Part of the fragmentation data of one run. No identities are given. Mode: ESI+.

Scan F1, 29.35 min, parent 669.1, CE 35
50-100%: [347.1]
10-50%: [323.1]
0-10%: [332.0; 331.1; 314.0; 305.0; 269.1; 230.1]

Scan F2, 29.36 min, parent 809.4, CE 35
50-100%: [780.4]
10-50%: [791.4; 790.3; 781.4; 766.4; 750.2; 733.5; 681.3; 680.3; 678.9]
0-10%: [775.4; 746.9; 735.4; 732.1; 729.5; 714.5; 686.0; 662.7; 646.5; 610.5; 604.6; 594.9; 583.4; 569.5; 566.5; 565.1; 549.4; 527.2; 512.6; 461.2; 454.4; 435.3; 396.2; 379.4; 370.8; 301.4]

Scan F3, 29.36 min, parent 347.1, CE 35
50-100%: [332.1]
0-10%: [333.2]

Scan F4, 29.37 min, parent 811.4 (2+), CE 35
50-100%: [737.0; 680.2]
10-50%: [1165.5; 788.5; 736.3; 666.3]
0-10%: [1223.6; 1222.5; 1221.7; 1166.6; 1164.5; 1066.5; 1065.4; 995.4; 994.5; 801.8; 793.9; 793.2; 787.9; 728.0; 723.6; 722.9; 681.0; 666.9; 308.2]

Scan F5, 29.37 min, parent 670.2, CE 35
50-100%: [348.1; 347.1]
10-50%: [323.1]
0-10%: [333.2; 332.1; 331.2; 324.1; 315.1; 314.2; 305.1; 270.1; 269.0; 259.1; 241.2; 231.0; 230.2]

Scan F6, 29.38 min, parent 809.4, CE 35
50-100%: [791.3; 780.3]
10-50%: [798.3; 792.4; 790.4; 781.5; 767.7; 698.5; 681.2; 680.4; 628.3; 399.3; 396.2; 321.2]
0-10%: [776.3; 774.3; 768.7; 764.3; 748.6; 722.5; 699.7; 697.6; 687.6; 686.4; 679.1; 663.4; 605.5; 566.6; 550.1; 481.4; 449.1; 380.2; 362.1; 336.7; 311.2; 265.5]

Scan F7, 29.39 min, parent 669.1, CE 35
50-100%: [347.1]
10-50%: [323.1]
0-10%: [332.1; 331.1; 314.1; 305.0; 269.1; 230.1]

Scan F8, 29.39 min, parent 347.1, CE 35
50-100%: [332.0]
0-10%: [333.0]

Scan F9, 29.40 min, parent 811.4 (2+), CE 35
50-100%: [736.7; 680.3]
10-50%: [1165.5; 788.4; 737.4; 723.0; 666.2]
0-10%: [1223.5; 1222.5; 1221.5; 1166.5; 1164.5; 1066.4; 1065.5; 995.5; 994.3; 802.1; 794.1; 793.2; 728.5; 727.7; 681.3; 667.1; 308.3]

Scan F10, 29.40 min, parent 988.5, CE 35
50-100%: [871.8; 558.3; 391.5]
10-50%: [951.9; 844.2; 831.4; 826.7; 826.1; 808.5; 751.2; 732.2; 715.2; 628.4; 409.6; 284.4]

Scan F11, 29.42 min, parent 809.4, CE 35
50-100%: [791.4; 780.3]
10-50%: [781.4; 773.8; 747.0; 697.5; 680.3; 676.3; 597.1; 583.4; 552.1; 516.2; 492.1; 436.3; 396.1; 379.2]
0-10%: [794.2; 792.5; 776.8; 766.2; 764.8; 743.2; 742.3; 681.2; 679.3; 673.9; 668.2; 661.9; 647.3; 567.6; 535.4; 461.5; 450.4; 397.4; 374.4; 246.2]

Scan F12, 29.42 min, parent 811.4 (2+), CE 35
50-100%: [736.6]
10-50%: [1165.5; 1164.5; 793.5; 788.1; 737.4; 722.7; 680.2; 666.1]
0-10%: [1223.6; 1222.5; 1221.5; 1166.7; 1066.5; 1065.4; 995.5; 994.4; 801.7; 789.0; 728.3; 727.6; 723.4; 680.9; 667.1; 308.2]

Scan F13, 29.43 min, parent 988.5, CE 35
50-100%: [956.5]
10-50%: [970.2; 856.5; 826.4; 664.4; 635.2; 454.6; 387.6]
0-10%: [697.0; 656.6; 650.3; 312.1]

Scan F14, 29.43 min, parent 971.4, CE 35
50-100%: [952.9; 930.2; 865.4]
10-50%: [955.0; 950.9; 922.1; 913.5; 910.8; 909.3; 893.9; 859.3; 827.6; 824.4; 758.4; 700.7; 664.0; 641.2; 523.6; 411.9]
0-10%: [948.5; 915.2; 644.8; 451.4]

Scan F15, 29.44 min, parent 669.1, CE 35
50-100%: [347.1]
10-50%: [323.1]
0-10%: [331.1; 314.2; 269.2; 241.2; 230.1]

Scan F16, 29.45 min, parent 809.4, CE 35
50-100%: [780.4]
10-50%: [791.1; 790.1; 781.3; 776.2; 760.3; 681.1; 680.2; 664.1; 647.4; 481.1]
0-10%: [791.9; 777.5; 774.5; 764.4; 762.8; 746.4; 744.0; 740.1; 730.6; 698.4; 697.4; 679.5; 670.1; 653.3; 632.9; 550.1; 549.1; 488.4; 468.5; 463.9; 379.4; 351.3; 335.9; 317.7; 289.4]

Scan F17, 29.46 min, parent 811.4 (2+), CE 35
50-100%: [736.9]
10-50%: [1165.5; 788.3; 722.7; 681.0; 680.2; 666.2]
0-10%: [1223.5; 1222.4; 1221.3; 1166.5; 1164.5; 1066.5; 1065.5; 995.4; 801.9; 794.4; 793.6; 789.1; 737.9; 728.0; 723.4; 667.1; 308.2]

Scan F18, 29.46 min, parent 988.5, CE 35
50-100%: [973.3; 794.2; 771.9; 588.5]
10-50%: [975.4; 926.5; 916.1; 834.0; 785.9; 731.9; 715.5; 649.6; 426.6]
0-10%: [924.9; 825.9]

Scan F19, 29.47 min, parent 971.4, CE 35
50-100%: [951.0; 938.4; 932.8; 901.3; 671.8]
10-50%: [948.3; 936.4; 910.8; 893.8; 843.0; 839.4; 838.7; 835.8; 809.4; 761.3; 733.1; 587.5; 517.5; 476.3]
0-10%: [942.6; 690.4; 523.8; 428.2]

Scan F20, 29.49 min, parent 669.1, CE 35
50-100%: [347.2]
10-50%: [323.1]
0-10%: [332.0; 331.0; 314.1; 268.9; 241.1; 230.2]

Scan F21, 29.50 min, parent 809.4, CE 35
50-100%: [780.4]
10-50%: [792.2; 791.2; 790.3; 781.6; 763.5; 761.2; 680.3]
0-10%: [775.1; 773.6; 765.7; 764.4; 762.2; 746.4; 742.7; 713.2; 708.9; 699.0; 697.2; 687.0; 685.3; 681.2; 679.3; 667.2; 652.0; 646.4; 633.2; 582.2; 535.4; 493.1; 475.7; 464.5; 449.0; 406.0; 380.4; 336.3]

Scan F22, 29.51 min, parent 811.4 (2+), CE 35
50-100%: [736.8; 680.3]
10-50%: [1165.5; 793.7; 788.5; 737.5; 722.8; 666.3]
0-10%: [1223.6; 1222.6; 1221.5; 1166.6; 1164.5; 1066.5; 1065.5; 995.4; 994.3; 802.0; 794.4; 764.4; 728.5; 727.6; 723.4; 681.5; 533.5; 456.1; 308.3]

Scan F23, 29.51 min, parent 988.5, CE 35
50-100%: [883.3; 826.1]
10-50%: [875.8; 873.5; 842.1; 808.2; 697.2; 664.6; 646.4; 514.2; 508.0; 319.0]
0-10%: [915.8; 443.7]

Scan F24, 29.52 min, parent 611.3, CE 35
50-100%: [450.2; 449.2; 399.3; 398.2]
10-50%: [579.3; 448.3; 397.2; 369.2; 366.2; 196.1; 195.2]
0-10%: [594.2; 593.2; 578.3; 565.8; 562.3; 438.2; 437.1; 436.1; 435.5; 400.1; 370.3; 368.2; 367.2; 365.1; 355.2; 338.3; 334.2; 237.2; 236.2; 224.2; 197.2]

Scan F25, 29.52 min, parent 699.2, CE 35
50-100%: [347.1]
10-50%: [353.0]
0-10%: [335.0; 332.2; 331.0; 314.1; 299.1; 260.1]

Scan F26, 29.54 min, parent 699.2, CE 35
50-100%: [347.1]
10-50%: [353.1]
0-10%: [335.1; 332.2; 331.1; 314.2; 260.1]

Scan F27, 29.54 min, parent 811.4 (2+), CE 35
50-100%: [736.7; 680.2]
10-50%: [1165.6; 788.5; 737.4; 723.1; 681.0; 666.2]
0-10%: [1223.4; 1222.5; 1221.6; 1166.6; 1164.5; 1067.5; 1066.5; 1065.4; 995.6; 994.4; 802.4; 801.8; 794.0; 793.2; 787.8; 728.6; 727.8; 722.5; 666.9]

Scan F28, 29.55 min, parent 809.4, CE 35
50-100%: [780.5]
10-50%: [791.3; 790.2; 781.4; 778.6; 773.5; 760.6; 753.5; 735.7; 697.5; 681.4; 680.2; 379.2]
0-10%: [792.2; 777.0; 772.2; 749.1; 711.7; 699.3; 693.2; 685.8; 678.9; 667.1; 648.1; 646.4; 611.4; 591.4; 584.3; 551.8; 549.2; 535.1; 507.3; 396.1; 384.3; 365.2; 363.3]

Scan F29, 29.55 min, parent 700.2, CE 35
50-100%: [348.1; 347.1]
10-50%: [354.1; 353.0; 260.1]
0-10%: [336.1; 335.0; 333.2; 332.1; 331.0; 315.1; 314.1; 298.2; 289.1; 261.1]

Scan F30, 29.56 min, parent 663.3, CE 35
50-100%: [631.2]
10-50%: [613.2; 506.0; 492.0; 474.2; 448.2]
0-10%: [645.2; 627.2; 603.1; 595.2; 587.1; 571.3; 514.2; 401.1; 337.1; 299.2]

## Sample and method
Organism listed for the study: Spinacia oleracea
Acquired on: LTQ-FT (Thermo Fisher Scientific)
This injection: organism: Spinacia oleracea; cultivar: Kurohaminstarland; tissue: leaf
Dataset: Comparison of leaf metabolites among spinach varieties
